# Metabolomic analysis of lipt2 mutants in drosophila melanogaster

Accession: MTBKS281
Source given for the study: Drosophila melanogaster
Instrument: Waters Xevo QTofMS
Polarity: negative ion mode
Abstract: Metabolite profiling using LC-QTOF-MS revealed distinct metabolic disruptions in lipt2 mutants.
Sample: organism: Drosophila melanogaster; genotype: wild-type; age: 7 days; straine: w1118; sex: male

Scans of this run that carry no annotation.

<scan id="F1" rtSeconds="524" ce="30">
<mz>217.0589 217.0012 192.9633 169.0486 164.8319 162.8383 160.8347 158.9273 156.9838 141.0095 139.0396 132.9391 129.1127 128.3148 126.9990 125.0523 124.0521 122.0658 120.9371 118.9825 116.9763 112.9005 110.9011 110.0396 108.9046 107.0465 103.0415 100.9376 96.9743 94.9305 92.9303 85.0246 82.0620 72.9445 71.0587 59.0159</mz>
<intensity>12 24 12 12 16 42 27 12 36 28 16 12 8 8 16 22 8 8 8 8 21 8 36 16 28 12 16 32 16 16 28 28 12 12 9 100</intensity>
</scan>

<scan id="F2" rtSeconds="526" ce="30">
<mz>216.9890 173.0130 164.8351 160.8407 156.9887 141.0177 139.0550 132.9474 130.9597 128.9580 128.0310 126.9959 125.0783 124.0734 116.9818 116.9267 115.0423 112.9885 108.9023 103.0465 102.9546 101.0237 100.9357 97.0665 96.9678 96.9224 94.9296 92.9214 89.3301 89.0206 87.0444 85.0247 78.9600 71.0111 70.9513 59.0152</mz>
<intensity>10 10 10 10 21 31 10 10 9 7 10 14 11 7 14 7 10 28 30 10 14 10 10 14 10 10 10 10 7 15 17 18 20 10 10 100</intensity>
</scan>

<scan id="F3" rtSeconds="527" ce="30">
<mz>284.9982 217.0004 192.9588 183.0615 181.0920 162.8464 160.8454 156.9920 142.9696 141.0111 139.0210 136.9806 134.9327 125.0658 117.4312 116.9665 116.9338 114.0177 112.9887 112.8884 111.1856 110.8994 110.6682 110.0290 108.9050 107.0514 100.9302 94.9234 92.9328 87.0113 85.0265 80.8643 78.9528 74.0260 72.9409 59.0155</mz>
<intensity>14 14 11 11 14 11 14 32 18 28 11 7 7 21 7 11 11 14 19 11 7 21 7 7 39 11 25 11 21 11 18 7 11 21 14 100</intensity>
</scan>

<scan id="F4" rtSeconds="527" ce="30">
<mz>344.0485 284.9940 226.8242 216.9974 191.0959 183.0386 169.0560 166.8689 162.8544 160.8417 156.9827 141.0179 139.0553 134.0543 132.9474 131.0147 127.0027 125.0713 118.9230 116.9719 116.9233 115.0423 114.0109 110.9010 108.8978 103.0428 102.9535 101.0281 100.9333 94.9307 92.9297 87.0466 85.0323 74.0313 72.9390 59.0149</mz>
<intensity>14 14 14 29 14 19 14 19 19 33 24 36 14 10 14 10 19 24 17 19 10 10 10 33 24 29 24 19 24 19 43 13 24 24 14 100</intensity>
</scan>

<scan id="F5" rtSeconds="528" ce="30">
<mz>217.0076 209.0013 181.0603 170.0631 169.0562 162.8382 160.8788 160.8407 158.9843 157.0543 156.9862 151.0661 141.0547 141.0117 139.0522 127.0015 125.0763 118.8991 113.0703 112.9891 110.8980 110.0443 108.9051 103.0353 102.9507 100.9378 100.0066 96.0164 94.9265 92.9316 87.0469 78.9602 74.0272 72.9445 70.9453 59.0135</mz>
<intensity>39 17 22 17 39 22 17 17 17 17 28 22 25 75 19 28 28 17 17 17 17 22 50 22 17 33 17 17 50 39 17 28 17 17 22 100</intensity>
</scan>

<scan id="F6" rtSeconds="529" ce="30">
<mz>442.0015 269.0153 258.9388 239.0052 217.0012 192.9397 191.1006 183.0513 179.0459 173.0106 169.0509 162.8370 156.9914 142.9676 141.0106 139.0579 132.9436 130.9477 126.9979 125.0751 116.9760 116.9267 110.9041 108.9018 103.0353 102.9527 101.0247 100.9349 100.0132 96.0293 92.9310 85.0276 74.0282 72.9434 71.0144 59.0151</mz>
<intensity>17 18 14 14 32 23 14 32 14 18 23 14 45 23 59 32 32 23 23 32 23 18 32 41 18 22 22 59 16 36 27 18 23 14 18 100</intensity>
</scan>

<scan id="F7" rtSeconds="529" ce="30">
<mz>346.0565 299.9451 284.9887 191.0903 174.9856 173.0074 169.0428 164.8370 162.8373 157.0612 156.9840 143.0226 141.0160 139.0483 137.0547 132.9418 127.0020 125.0739 118.9190 116.9775 116.9289 112.9871 112.8903 110.9075 108.8986 103.0459 101.0237 100.9357 99.9319 92.9279 85.0315 78.9630 74.0203 71.0453 70.9476 59.0138</mz>
<intensity>15 19 19 15 19 14 15 13 23 15 27 12 50 27 15 23 19 23 19 22 19 15 12 15 36 17 12 12 12 23 15 12 19 15 20 100</intensity>
</scan>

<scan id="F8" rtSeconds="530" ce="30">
<mz>588.1043 290.8693 285.0036 225.0285 217.0047 197.8056 183.0530 173.0105 169.0518 157.9993 156.9924 151.0543 141.0128 139.0525 127.0051 125.0708 118.9438 116.9713 116.0131 115.0318 111.8860 110.8919 108.9001 103.0376 102.9617 100.9337 99.9128 97.0601 94.9230 92.9276 89.0276 87.0474 74.0253 71.0520 70.9504 59.0146</mz>
<intensity>15 15 15 15 25 15 30 15 15 15 30 25 43 25 15 50 15 20 10 15 15 15 56 15 15 25 20 15 38 40 15 20 44 15 20 100</intensity>
</scan>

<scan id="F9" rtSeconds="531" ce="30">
<mz>512.1769 358.9225 299.9420 286.9974 241.0088 219.0552 217.0095 207.0180 195.0183 192.9551 183.0417 173.0132 169.0559 156.9894 151.0582 142.9791 141.0580 141.0164 139.0475 128.0160 126.9979 125.0682 116.9721 110.9026 108.9032 103.0404 102.9585 100.9376 94.9247 92.9285 87.0142 85.0309 81.0324 74.0295 70.9495 59.0148</mz>
<intensity>10 10 13 10 10 10 16 13 10 10 32 10 16 42 13 13 10 42 13 19 10 48 15 16 35 16 10 10 10 23 10 13 10 16 10 100</intensity>
</scan>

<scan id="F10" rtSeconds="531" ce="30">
<mz>342.9498 338.7817 299.9483 298.9803 269.0271 227.9647 217.0174 202.9915 196.9060 195.0408 183.0477 180.0614 173.0105 162.8451 158.9990 157.0637 156.9905 156.9032 141.0112 139.0509 127.0046 125.0652 116.9656 116.9321 112.9809 111.0727 108.9013 102.9600 102.2446 100.9327 97.0628 94.9260 87.0458 85.0251 74.0297 59.0172</mz>
<intensity>32 16 16 16 16 16 21 32 16 16 26 16 16 16 16 21 68 16 42 47 37 34 26 16 11 16 42 32 11 47 16 26 16 16 26 100</intensity>
</scan>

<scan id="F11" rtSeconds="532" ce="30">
<mz>368.2657 335.9297 253.9586 216.9885 202.9958 183.0404 158.9171 156.9841 141.0189 132.9488 126.9979 125.0689 118.9398 116.9745 112.9835 112.9036 111.0096 110.9013 108.9043 106.3553 103.0376 96.0164 94.9266 92.9293 87.0432 86.0599 85.0315 81.0368 78.9574 74.0278 71.0116 70.9566 65.0025 60.4592 59.0167 50.5190</mz>
<intensity>11 18 11 21 11 18 11 43 39 14 14 29 14 14 14 7 11 21 14 7 11 11 11 43 14 14 18 11 11 29 11 12 11 7 100 7</intensity>
</scan>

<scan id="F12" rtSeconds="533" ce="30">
<mz>285.0015 240.9983 227.9768 217.0050 183.0363 174.9991 172.9965 157.0623 156.9933 151.0479 142.9752 141.0184 139.0538 134.0544 128.0309 127.0000 125.0730 118.9336 116.9275 115.0134 112.9830 110.9034 108.8928 102.9580 100.9339 99.9209 94.9323 92.9328 87.0413 84.0361 74.0278 73.0314 71.0475 71.0136 70.9534 59.0146</mz>
<intensity>14 10 10 14 14 10 10 10 17 10 10 31 14 17 10 17 16 10 14 8 17 28 19 17 24 10 17 10 17 7 19 7 10 7 10 100</intensity>
</scan>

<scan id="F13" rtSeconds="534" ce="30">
<mz>233.1536 216.9929 206.0700 183.0729 169.0501 160.8484 157.0639 156.9853 151.0536 142.9693 142.1035 141.0172 139.0515 132.9738 130.9709 126.9983 118.9785 116.9762 116.9300 114.9743 112.8963 110.9014 108.9038 104.9579 103.0441 102.9625 101.9379 101.0268 100.9349 95.0437 94.9243 87.0173 74.0302 70.9467 59.8299 59.0156</mz>
<intensity>6 17 9 13 9 17 9 26 14 9 6 29 11 6 6 17 9 9 9 6 11 23 31 9 6 14 9 6 9 9 14 9 11 11 6 100</intensity>
</scan>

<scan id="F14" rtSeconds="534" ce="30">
<mz>781.7881 233.1560 219.8441 217.0435 207.0533 190.7338 162.8414 160.0296 156.9922 151.7070 141.0170 139.0498 128.9652 126.9959 126.0832 125.0687 121.0379 119.0169 118.9268 116.9679 116.9302 115.0446 112.9924 111.0250 110.9111 108.9029 102.9646 100.9418 96.9160 94.9281 92.9283 71.0169 60.5504 59.5752 59.0162 55.8454</mz>
<intensity>11 11 11 19 11 8 11 8 38 8 45 11 8 8 8 11 8 8 11 8 8 11 11 11 15 30 15 15 11 23 34 11 8 8 100 8</intensity>
</scan>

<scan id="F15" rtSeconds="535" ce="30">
<mz>346.0634 328.0419 258.7654 256.7601 217.0055 174.9936 173.0106 160.8407 156.9905 142.0430 141.0147 139.0475 135.0545 134.9400 132.9482 126.9979 125.0634 118.9687 118.9325 118.1089 116.9756 113.0181 112.9861 110.8976 108.8989 103.0381 102.9573 100.9327 92.9263 87.7076 85.0285 84.7522 78.9586 70.9442 69.2960 59.0171</mz>
<intensity>10 10 10 10 23 10 13 29 26 6 33 10 6 6 6 19 13 6 10 6 13 6 19 16 26 16 10 29 28 6 10 6 10 10 6 100</intensity>
</scan>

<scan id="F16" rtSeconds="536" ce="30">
<mz>540.0440 416.6881 217.0043 206.0625 172.9609 162.8439 161.0782 160.8461 156.9891 142.9752 141.0181 134.9512 134.0397 132.9482 128.9544 128.0094 127.0070 125.0646 120.9233 118.9302 116.9657 116.9336 115.0860 115.0151 112.9794 112.0734 111.0623 110.9015 108.8991 102.9636 94.9281 92.9282 72.9458 70.9461 60.0151 59.0164</mz>
<intensity>16 12 43 16 8 23 8 21 53 20 47 12 8 8 8 8 20 16 8 12 20 8 20 8 12 8 8 24 41 16 24 43 12 16 12 100</intensity>
</scan>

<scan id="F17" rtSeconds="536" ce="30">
<mz>530.5328 346.0467 217.0543 217.0115 164.8311 162.8631 160.8447 156.9999 156.9726 149.0795 142.9698 141.0167 132.9467 129.0876 129.0437 126.9907 120.9317 118.9249 116.9723 116.9247 115.0423 112.9863 111.0286 110.9051 108.9025 104.9646 103.0426 102.9670 102.9451 100.9299 94.9214 92.9321 87.0441 85.0255 83.9333 59.0129</mz>
<intensity>14 19 14 32 14 19 10 10 10 10 10 38 14 10 10 14 14 14 38 14 10 14 10 15 52 10 14 21 22 24 19 48 14 19 14 100</intensity>
</scan>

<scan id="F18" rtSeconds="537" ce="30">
<mz>217.0109 185.1826 181.0677 178.8723 175.0081 162.8345 160.9694 160.8513 160.0696 158.9967 156.9921 150.8807 146.8774 141.0137 139.0395 136.8847 134.0433 132.9379 131.0718 130.9404 128.9544 126.9949 118.9337 116.9597 112.9917 111.0147 110.9083 108.9068 103.0413 102.9576 99.9209 94.9266 92.9282 87.0151 78.9533 59.0153</mz>
<intensity>31 11 21 7 11 14 7 18 7 7 21 7 7 49 7 7 7 7 7 11 11 12 14 18 14 7 14 32 7 12 11 21 46 14 14 100</intensity>
</scan>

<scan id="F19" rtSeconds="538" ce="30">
<mz>341.1093 332.7057 216.9964 209.8640 202.0889 201.8476 194.9594 188.5864 183.0600 181.0667 179.0589 162.8444 160.8411 158.9944 156.9883 142.9523 141.0245 134.9400 134.8886 132.9738 132.9336 129.9756 126.9928 125.0676 115.0423 114.0177 112.8968 110.9015 108.9043 100.9350 99.9309 96.9584 94.9271 92.9292 85.0258 59.0143</mz>
<intensity>12 12 42 8 8 12 12 8 8 8 8 24 29 17 46 12 25 8 8 8 8 12 25 8 8 8 8 8 17 17 14 12 17 42 17 100</intensity>
</scan>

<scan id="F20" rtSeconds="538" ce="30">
<mz>318.7119 217.0012 203.0000 192.9588 184.8264 174.0968 162.8464 160.8454 157.9933 156.9835 146.2749 142.3076 141.0135 140.6666 136.7103 128.2965 118.9687 118.9262 116.9713 112.0562 110.8997 108.9008 103.0340 102.9635 100.9248 99.9211 97.0616 94.9311 93.6596 85.0255 73.0310 71.0188 65.8813 60.0115 59.0150 50.2741</mz>
<intensity>11 29 11 11 11 7 11 18 11 28 7 7 53 7 7 7 7 18 7 7 32 11 7 11 14 7 7 11 7 11 7 7 11 7 100 7</intensity>
</scan>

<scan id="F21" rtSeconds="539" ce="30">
<mz>217.0144 202.9847 192.9760 173.0132 164.8400 162.8408 161.0656 160.8456 156.9852 149.0022 142.9847 141.0178 130.9454 129.8779 128.9539 127.0076 118.9350 116.9778 116.9296 115.0625 112.9824 112.8947 110.9015 108.9007 102.9559 100.9265 96.9741 94.9280 92.9312 85.0446 78.9517 72.9434 71.0178 70.9513 68.9980 59.0173</mz>
<intensity>10 13 10 10 13 23 7 17 37 7 17 50 7 10 7 10 17 7 17 7 10 10 13 17 10 17 13 20 29 10 7 10 10 10 7 100</intensity>
</scan>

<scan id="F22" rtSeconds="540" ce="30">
<mz>217.0004 202.9869 201.8322 195.8500 192.9607 179.0614 162.8363 160.8447 156.9906 154.8753 142.9793 141.0187 134.9441 132.9388 128.9580 127.8698 126.9988 120.9228 118.9717 117.9711 116.9781 112.9891 111.0189 110.9027 108.9018 103.7887 103.0390 102.9535 101.9352 100.9516 100.9293 92.9323 88.8363 78.6449 78.5267 59.0143</mz>
<intensity>14 21 10 14 10 10 17 21 17 7 21 31 7 10 14 7 27 7 10 7 14 10 7 17 24 7 10 17 10 10 14 34 7 7 7 100</intensity>
</scan>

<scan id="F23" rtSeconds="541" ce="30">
<mz>341.1075 260.7583 217.0052 201.8342 197.9636 189.4820 181.0880 174.9892 162.8357 156.9835 142.9736 142.3301 141.0171 134.9441 132.9462 128.9437 126.9975 125.8680 125.0574 120.9263 118.9226 116.9710 116.9301 112.9913 110.9054 108.9022 104.9578 103.0398 102.9551 100.9312 96.9678 95.2061 92.9328 78.9630 72.9445 59.0179</mz>
<intensity>12 12 12 12 8 12 8 8 24 37 8 8 26 8 12 8 32 12 20 8 8 12 8 16 20 16 8 12 24 28 12 8 24 12 8 100</intensity>
</scan>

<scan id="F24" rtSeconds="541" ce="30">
<mz>326.7720 294.9218 217.0026 162.8468 160.8441 157.8911 156.9865 146.9649 142.9358 142.0128 141.0173 136.0066 131.3920 127.0000 118.9715 118.9302 116.9747 112.9775 112.9002 112.0155 110.9026 108.9014 102.9598 101.0218 100.9459 100.9256 99.9209 95.2218 94.9259 92.9322 89.0281 87.0466 87.0007 73.0284 72.9472 59.0170</mz>
<intensity>12 12 33 12 25 8 38 17 8 8 67 8 8 12 11 12 8 13 8 8 21 8 29 12 12 17 12 8 17 38 8 12 21 12 12 100</intensity>
</scan>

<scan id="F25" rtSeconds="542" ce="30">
<mz>173.0111 164.8286 162.8358 160.8447 157.9909 156.9886 144.9743 142.9734 141.0157 138.0883 134.9420 126.9923 120.9266 118.9275 116.9751 112.9907 110.8984 108.8978 103.0443 102.9566 102.9283 101.0175 100.9265 99.0200 96.9658 94.9303 92.9305 87.0471 87.0142 85.0310 80.6480 74.0214 71.0165 70.9413 60.6737 59.0168</mz>
<intensity>24 10 24 10 10 38 10 19 38 10 14 14 14 24 24 43 38 14 10 19 10 10 24 10 21 19 29 10 14 29 10 14 10 10 10 100</intensity>
</scan>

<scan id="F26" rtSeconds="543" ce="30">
<mz>256.9303 217.0027 201.8367 197.7996 193.0404 181.0559 173.0054 162.8385 160.8430 158.9988 156.9876 142.9709 141.0229 139.0400 136.0140 134.4841 132.9467 130.9564 126.9951 125.8719 118.9378 116.9767 116.9231 112.9846 110.9030 108.9021 104.9578 102.9636 100.9324 96.0245 94.9292 92.9260 71.0509 70.9492 60.0148 59.0159</mz>
<intensity>12 19 8 8 8 12 15 12 12 14 42 15 38 8 8 8 12 8 35 12 8 12 12 8 31 14 8 12 42 8 15 15 8 15 12 100</intensity>
</scan>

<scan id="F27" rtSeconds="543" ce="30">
<mz>233.1826 216.9979 202.9700 173.0068 169.0520 160.8347 156.9973 142.9719 141.0149 134.9514 134.8963 130.9490 128.9621 127.0068 125.0659 120.9367 118.9742 118.9302 116.9745 112.9846 112.9038 110.8948 109.7681 108.9031 103.0413 102.9544 100.9333 97.7368 96.9713 94.9266 93.6380 92.9236 87.0117 70.9392 59.0156 53.7455</mz>
<intensity>6 9 12 9 9 26 26 9 29 6 6 12 6 12 9 6 9 9 17 6 9 9 9 23 6 17 18 6 9 29 6 12 9 6 100 6</intensity>
</scan>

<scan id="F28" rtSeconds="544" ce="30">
<mz>299.0186 217.0015 201.8370 179.0589 164.8412 162.8283 160.8506 156.9884 142.9784 141.0204 132.9446 126.9915 119.0377 118.9290 116.9719 116.9368 113.0685 112.8966 110.9005 110.0324 108.9043 104.9510 103.0413 101.9365 101.7452 100.9270 94.9290 92.9268 89.0242 87.0024 85.0309 78.9637 72.9441 70.9475 59.0166 52.6316</mz>
<intensity>14 37 14 14 14 23 14 65 19 47 19 19 9 23 19 13 9 14 19 9 23 9 9 9 9 27 37 22 18 14 19 16 9 19 100 9</intensity>
</scan>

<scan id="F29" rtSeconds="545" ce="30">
<mz>260.7565 217.0052 202.0913 173.0239 168.8459 162.8387 160.8460 156.9882 141.0135 134.0543 132.9402 130.9500 127.0038 125.0389 118.9822 118.9282 116.9705 116.9414 112.8966 110.8960 110.1884 108.9023 107.0367 104.9510 103.8500 100.9311 94.9330 92.9248 89.0187 87.0222 85.0329 78.9546 72.9434 70.9481 60.1002 59.0183</mz>
<intensity>9 26 9 12 9 11 9 16 17 6 12 12 29 6 6 14 14 12 9 14 6 23 6 6 6 20 26 14 9 9 14 6 9 9 6 100</intensity>
</scan>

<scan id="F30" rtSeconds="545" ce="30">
<mz>260.9724 217.0106 202.9900 181.0770 173.0196 160.8549 156.9937 155.9496 142.9774 141.0173 137.0489 136.8921 134.0727 132.9445 127.0012 125.0532 120.9233 119.0270 118.9718 118.9325 116.9679 116.9290 113.0185 112.9795 110.9040 109.9656 108.9032 102.9608 100.9320 94.9204 92.9343 87.3842 79.3095 78.9602 66.6043 59.0149</mz>
<intensity>8 27 10 20 10 17 34 10 10 29 10 7 7 14 14 7 7 7 17 10 10 14 7 10 24 7 26 14 18 14 15 7 7 10 7 100</intensity>
</scan>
